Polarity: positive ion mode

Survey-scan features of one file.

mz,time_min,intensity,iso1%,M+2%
130.015,5.90,1.5e1,-,-
158.005,5.91,2.8e1,-,-
160.966,5.92,4.1e0,-,-
112.017,5.94,5.5e1,11,-
110.019,5.94,3.3e1,-,-
100.503,5.94,1.8e1,-,-
102.099,5.94,8.1e0,-,-
102.517,5.94,6.1e0,-,-
111.520,5.95,1.4e1,-,-
102.002,5.95,8.1e0,-,-
114.989,5.95,6.1e0,-,-
128.951,5.97,3.5e1,-,-
202.957,5.97,8.1e0,-,-
1466.542,5.98,4.1e0,-,-
113.963,5.99,4.3e1,-,-
101.038,5.99,7.6e0,-,-
186.958,6.00,7.9e1,-,-
110.015,6.00,3.3e1,-,-
1469.418,6.00,5.1e0,-,-
631.136,6.03,1.9e1,-,-
111.977,6.04,1.2e1,-,-
435.278,6.05,1.1e1,-,-
128.952,6.09,4.2e1,-,-
129.038,6.09,9.1e0,-,-
139.025,6.10,1.5e1,-,-
126.965,6.10,7.1e0,-,-
139.995,6.11,9.1e0,-,-
112.019,6.11,5.0e1,-,-
690.205,6.12,2.7e1,-,-
186.956,6.13,7.4e1,-,-
313.889,6.13,4.1e0,-,-
110.017,6.14,3.0e1,-,-
169.975,6.14,1.4e1,-,-
153.950,6.14,6.1e0,-,-
112.013,6.16,4.7e1,-,-
128.959,6.16,4.7e1,-,-
126.975,6.16,5.1e0,-,-
141.960,6.17,4.8e1,-,-
156.961,6.17,1.5e1,-,-
100.514,6.18,1.6e1,-,-
102.088,6.18,7.5e0,-,-
139.024,6.20,1.3e1,-,-
113.013,6.20,9.1e0,-,-
141.964,6.22,6.2e1,-,-
557.164,6.22,2.8e1,-,-
102.092,6.23,6.1e0,-,-
115.968,6.24,9.1e0,-,-
659.212,6.24,6.6e0,-,-
172.005,6.25,1.8e1,-,-
151.955,6.25,7.3e0,-,-
208.933,6.27,8.0e0,-,-
125.983,6.27,5.1e0,-,-
433.244,6.27,6.0e1,-,-
161.127,6.27,1.0e1,-,-
698.142,6.27,3.0e0,-,-
111.514,6.28,1.1e1,-,-
128.950,6.29,3.3e1,-,-
102.097,6.29,6.1e0,-,-
131.957,6.30,4.1e0,-,-
186.953,6.31,7.3e1,-,-
303.886,6.31,8.1e0,-,-
165.979,6.31,7.1e0,-,-
126.958,6.31,6.1e0,-,-
715.338,6.32,5.1e0,-,-
158.006,6.33,4.1e1,-,-
141.961,6.35,5.5e1,-,-
151.966,6.35,6.1e0,-,-
113.965,6.36,4.1e1,-,-
128.958,6.37,4.8e1,-,-
156.971,6.37,3.4e1,-,-
157.036,6.37,6.7e0,-,-
149.960,6.40,2.1e1,-,-
111.980,6.40,1.7e1,-,-
796.264,6.41,5.7e1,-,-
182.984,6.41,2.7e1,-,-
156.965,6.41,2.1e1,-,-
208.943,6.42,1.2e1,-,-
102.028,6.42,1.2e1,-,-
149.954,6.43,1.7e1,-,-
100.505,6.45,1.7e1,-,-
145.925,6.46,1.3e1,-,-
419.103,6.48,2.3e1,-,-
128.954,6.49,4.3e1,-,-
101.041,6.49,8.3e0,-,-
112.514,6.50,8.1e0,-,-
100.512,6.51,1.8e1,-,-
157.998,6.54,2.8e1,-,-
124.961,6.54,5.1e0,-,-
139.977,6.55,1.0e1,-,-
301.126,6.55,5.1e0,-,-
502.125,6.55,5.1e0,-,-
112.018,6.56,4.5e1,-,-
241.876,6.56,1.2e1,-,-
145.969,6.57,7.1e0,-,-
172.988,6.60,1.3e1,-,-
141.960,6.60,4.8e1,-,-
184.985,6.60,2.5e1,-,-
139.983,6.61,9.1e0,-,-
110.518,6.61,5.1e0,-,-
110.014,6.62,3.5e1,-,-
141.956,6.63,4.3e1,-,-
102.001,6.64,5.3e0,-,-
110.020,6.67,4.1e1,-,-
254.918,6.67,7.1e0,-,-
112.014,6.68,6.3e1,-,-
113.964,6.69,4.0e1,-,-
130.006,6.70,1.5e1,-,-
169.981,6.71,1.8e1,-,-
137.972,6.71,8.1e0,-,-
199.979,6.72,1.5e1,-,-
114.973,6.74,1.2e1,-,-
111.524,6.76,1.7e1,-,-
100.513,6.79,1.4e1,-,-
169.995,6.81,1.1e1,-,-
126.965,6.82,7.1e0,-,-
110.017,6.82,3.9e1,-,-
111.980,6.82,1.8e1,-,-
142.984,6.82,9.1e0,-,-
102.006,6.82,8.1e0,-,-
143.959,6.83,1.5e1,-,-
113.967,6.84,4.8e1,-,-
100.013,6.85,8.0e0,-,-
101.042,6.86,1.2e1,-,-
113.964,6.87,4.1e1,-,-
113.020,6.87,1.2e1,-,-
165.972,6.87,6.1e0,-,-
137.990,6.87,4.1e0,-,-
112.013,6.90,5.4e1,-,-
129.037,6.90,1.0e1,-,-
271.195,6.91,4.5e1,-,-
127.960,6.92,4.1e0,-,-
102.031,6.93,1.4e1,-,-
141.963,6.93,5.7e1,-,-
171.994,6.94,3.7e1,-,-
107.067,6.95,4.1e0,-,-
112.018,6.97,6.0e1,-,-
143.960,6.97,1.1e1,-,-
154.993,6.98,2.0e1,-,-
145.943,6.98,1.1e1,-,-
102.084,6.98,6.7e0,-,-
115.963,6.98,1.2e1,-,-
200.996,6.98,1.1e1,-,-
112.018,7.05,5.6e1,-,-
125.960,7.05,5.1e0,-,-
100.503,7.07,1.6e1,-,-
113.968,7.09,5.2e1,-,-
110.020,7.09,4.7e1,-,-
139.993,7.12,1.0e1,-,-
141.959,7.13,5.9e1,-,-
111.523,7.13,2.1e1,-,-
114.969,7.13,1.3e1,-,-
112.521,7.13,9.6e0,-,-
224.001,7.13,5.1e0,-,-
102.519,7.14,5.1e0,-,-
158.005,7.15,2.6e1,-,-
145.952,7.15,1.8e1,-,-
236.935,7.15,1.6e1,-,-
128.950,7.16,4.5e1,-,-
111.518,7.19,2.2e1,-,-
113.961,7.20,4.4e1,-,-
111.977,7.22,1.7e1,-,-
111.527,7.22,1.2e1,-,-
158.005,7.23,2.8e1,-,-
110.521,7.23,9.1e0,-,-
154.979,7.24,1.7e1,-,-
112.015,7.26,6.2e1,-,-
184.999,7.26,2.1e1,-,-
176.977,7.26,7.2e0,-,-
114.017,7.26,4.1e0,-,-
184.974,7.29,2.7e1,-,-
100.512,7.29,2.2e1,-,-
110.017,7.30,4.2e1,-,-
527.140,7.30,2.0e1,-,-
139.040,7.30,9.4e0,-,-
113.965,7.32,4.9e1,-,-
151.944,7.32,6.1e0,-,-
102.035,7.33,1.0e1,-,-
153.987,7.34,1.3e1,-,-
112.520,7.36,1.1e1,-,-
154.996,7.37,2.4e1,-,-
182.977,7.37,3.0e1,-,-
159.963,7.37,2.7e1,-,-
113.969,7.38,4.4e1,-,-
130.004,7.38,1.8e1,-,-
139.981,7.38,1.4e1,-,-
494.849,7.38,5.1e0,-,-
101.044,7.39,6.4e0,-,-
111.982,7.42,1.5e1,-,-
141.963,7.42,6.3e1,-,-
113.965,7.42,4.9e1,-,-
176.975,7.42,1.5e1,-,-
100.509,7.43,2.0e1,-,-
145.951,7.43,1.1e1,-,-
169.964,7.43,9.1e0,-,-
100.020,7.45,5.1e0,-,-
102.094,7.45,5.1e0,-,-
128.955,7.49,4.9e1,-,-
182.975,7.49,2.7e1,-,-
242.917,7.50,4.1e0,-,-
201.009,7.51,1.2e1,-,-
113.966,7.52,4.1e1,-,-
131.972,7.53,7.1e0,-,-
110.020,7.54,4.8e1,-,-
211.149,7.54,9.6e0,-,-
156.974,7.55,2.9e1,-,-
147.967,7.55,1.3e1,-,-
137.972,7.55,4.1e0,-,-
303.896,7.56,1.7e1,-,-
112.516,7.56,7.8e0,-,-
114.968,7.58,1.3e1,-,-
131.977,7.58,5.1e0,-,-
128.954,7.60,4.1e1,-,-
110.514,7.60,1.2e1,-,-
111.984,7.61,1.7e1,-,-
148.970,7.61,1.1e1,-,-
154.991,7.62,3.1e1,-,-
115.967,7.63,1.1e1,-,-
111.528,7.65,1.7e1,-,-
140.992,7.65,7.3e0,-,-
141.960,7.67,5.5e1,-,-
165.978,7.67,9.1e0,-,-
269.083,7.69,7.9e1,-,-
137.138,7.69,1.8e1,-,-
119.083,7.69,1.6e1,-,-
271.088,7.70,6.4e1,-,-
153.997,7.70,9.1e0,-,-
145.924,7.71,8.4e0,-,-
227.131,7.72,6.1e1,-,-
140.974,7.75,6.1e0,-,-
236.947,7.75,1.9e1,-,-
139.019,7.75,1.4e1,-,-
115.969,7.77,2.0e1,-,-
143.958,7.77,1.8e1,-,-
130.013,7.77,1.0e1,-,-
113.963,7.79,4.1e1,-,-
282.907,7.79,6.7e0,-,-
148.970,7.79,5.1e0,-,-
159.966,7.80,2.7e1,-,-
110.020,7.82,5.0e1,-,-
303.880,7.82,1.7e1,-,-
141.960,7.86,6.1e1,-,-
113.013,7.86,1.5e1,-,-
100.508,7.87,1.6e1,-,-
157.029,7.87,6.3e0,-,-
241.882,7.89,2.3e1,-,-
111.527,7.89,2.1e1,-,-
140.996,7.89,1.4e1,-,-
165.976,7.89,9.2e0,-,-
149.955,7.90,1.9e1,-,-
175.035,7.91,7.1e0,-,-
144.984,7.91,6.1e0,-,-
157.043,7.91,6.1e0,-,-
680.246,7.92,1.9e1,-,-
142.980,7.94,8.1e0,-,-
257.218,7.95,2.9e1,-,-
638.239,7.96,7.4e1,-,-
113.967,7.96,4.4e1,-,-
111.512,7.97,1.4e1,-,-
114.974,7.99,1.5e1,-,-
143.964,8.00,1.7e1,-,-
236.938,8.00,1.4e1,-,-
141.961,8.02,6.3e1,-,-
236.950,8.02,1.2e1,-,-
126.973,8.02,8.7e0,-,-
112.961,8.03,1.3e1,-,-
304.904,8.03,8.1e0,-,-
101.041,8.04,7.6e0,-,-
113.964,8.05,4.5e1,-,-
111.518,8.05,2.3e1,-,-
111.975,8.05,1.6e1,-,-
139.965,8.05,8.1e0,-,-
101.061,8.05,6.1e0,-,-
119.051,8.05,5.1e0,-,-
171.996,8.06,2.7e1,-,-
154.994,8.06,2.5e1,-,-
157.998,8.06,2.2e1,-,-
100.509,8.06,2.1e1,-,-
113.013,8.06,1.3e1,-,-
147.051,8.08,7.1e0,-,-
115.964,8.08,1.1e1,-,-
146.981,8.08,4.1e0,-,-
156.969,8.10,2.6e1,-,-
113.019,8.10,1.6e1,-,-
158.003,8.11,3.1e1,-,-
549.297,8.11,1.7e1,-,-
128.952,8.13,4.2e1,-,-
111.520,8.13,1.9e1,-,-
147.971,8.13,8.5e0,-,-
258.895,8.15,2.0e1,-,-
115.974,8.15,1.2e1,-,-
253.012,8.15,3.0e0,-,-
112.518,8.16,1.4e1,-,-
110.518,8.17,7.1e0,-,-
157.033,8.18,5.3e0,-,-
140.952,8.18,5.1e0,-,-
110.020,8.19,5.2e1,-,-
112.961,8.20,7.1e0,-,-
117.932,8.20,6.5e0,-,-
157.999,8.21,3.0e1,-,-
113.967,8.22,4.7e1,-,-
128.955,8.24,4.6e1,-,-
184.985,8.24,3.8e1,-,-
100.509,8.24,2.0e1,-,-
149.945,8.24,1.2e1,-,-
303.871,8.24,1.7e1,-,-
110.525,8.26,4.1e0,-,-
151.985,8.30,5.1e0,-,-
102.025,8.30,1.5e1,-,-
130.004,8.30,1.5e1,-,-
142.958,8.30,1.2e1,-,-
117.926,8.30,4.2e0,-,-
141.960,8.31,6.7e1,-,-
147.963,8.31,8.1e0,-,-
101.039,8.31,7.1e0,-,-
129.035,8.33,9.1e0,-,-
196.001,8.33,4.1e0,-,-
230.924,8.34,9.1e0,-,-
208.945,8.35,8.1e0,-,-
101.066,8.35,7.1e0,-,-
154.988,8.36,2.4e1,-,-
126.971,8.36,1.3e1,-,-
110.515,8.36,8.1e0,-,-
184.984,8.37,4.6e1,-,-
116.978,8.37,3.0e0,-,-
141.964,8.38,7.0e1,-,-
140.996,8.38,1.6e1,-,-
274.892,8.38,8.1e0,-,-
114.976,8.38,6.3e0,-,-
149.944,8.39,1.1e1,-,-
128.953,8.40,5.0e1,-,-
129.048,8.40,8.1e0,-,-
102.094,8.41,8.1e0,-,-
303.888,8.41,1.6e1,-,-
158.002,8.42,3.1e1,-,-
119.048,8.43,5.1e0,-,-
114.993,8.44,8.9e0,-,-
160.964,8.44,6.1e0,-,-
241.887,8.45,2.5e1,-,-
115.975,8.45,1.2e1,-,-
100.510,8.46,2.7e1,-,-
170.970,8.47,3.0e0,-,-
102.100,8.48,6.4e0,-,-
115.966,8.49,1.6e1,-,-
130.030,8.50,7.1e0,-,-
125.960,8.51,6.1e0,-,-
128.956,8.52,4.9e1,-,-
139.997,8.52,1.5e1,-,-
111.985,8.53,1.6e1,-,-
171.988,8.54,2.5e1,-,-
110.525,8.54,1.1e1,-,-
113.964,8.55,6.3e1,-,-
113.017,8.55,1.6e1,-,-
124.947,8.56,4.6e0,-,-
112.977,8.57,7.2e0,-,-
139.036,8.57,7.1e0,-,-
204.967,8.57,6.3e0,-,-
139.984,8.59,1.5e1,-,-
275.860,8.59,7.1e0,-,-
156.975,8.60,2.2e1,-,-
145.951,8.60,1.0e1,-,-
101.074,8.60,8.1e0,-,-
141.961,8.62,6.6e1,-,-
110.510,8.62,6.1e0,-,-
169.985,8.63,1.8e1,-,-
117.942,8.63,4.1e0,-,-
100.510,8.63,2.6e1,-,-
148.969,8.63,7.1e0,-,-
130.007,8.64,1.7e1,-,-
101.041,8.64,8.8e0,-,-
142.959,8.64,8.1e0,-,-
110.018,8.65,6.2e1,-,-
128.956,8.65,5.7e1,-,-
154.987,8.65,3.3e1,-,-
243.918,8.66,6.1e0,-,-
111.985,8.67,1.9e1,-,-
100.502,8.67,1.6e1,-,-
111.976,8.70,1.3e1,-,-
171.992,8.72,2.4e1,-,-
153.981,8.72,1.4e1,-,-
100.011,8.74,8.1e0,-,-
151.945,8.74,3.0e0,-,-
532.757,8.75,3.0e0,-,-
112.015,8.76,7.7e1,-,-
100.508,8.77,2.3e1,-,-
114.961,8.77,8.0e0,-,-
117.960,8.77,5.2e0,-,-
154.988,8.78,2.4e1,-,-
153.972,8.78,1.8e1,-,-
145.928,8.78,1.6e1,-,-
129.043,8.78,7.4e0,-,-
113.012,8.79,1.6e1,-,-
165.989,8.79,8.1e0,-,-
147.979,8.79,9.1e0,-,-
112.011,8.80,6.8e1,-,-
139.023,8.81,1.2e1,-,-
114.015,8.81,9.1e0,-,-
259.884,8.82,1.0e1,-,-
101.073,8.83,8.8e0,-,-
131.966,8.83,7.1e0,-,-
112.955,8.84,1.1e1,-,-
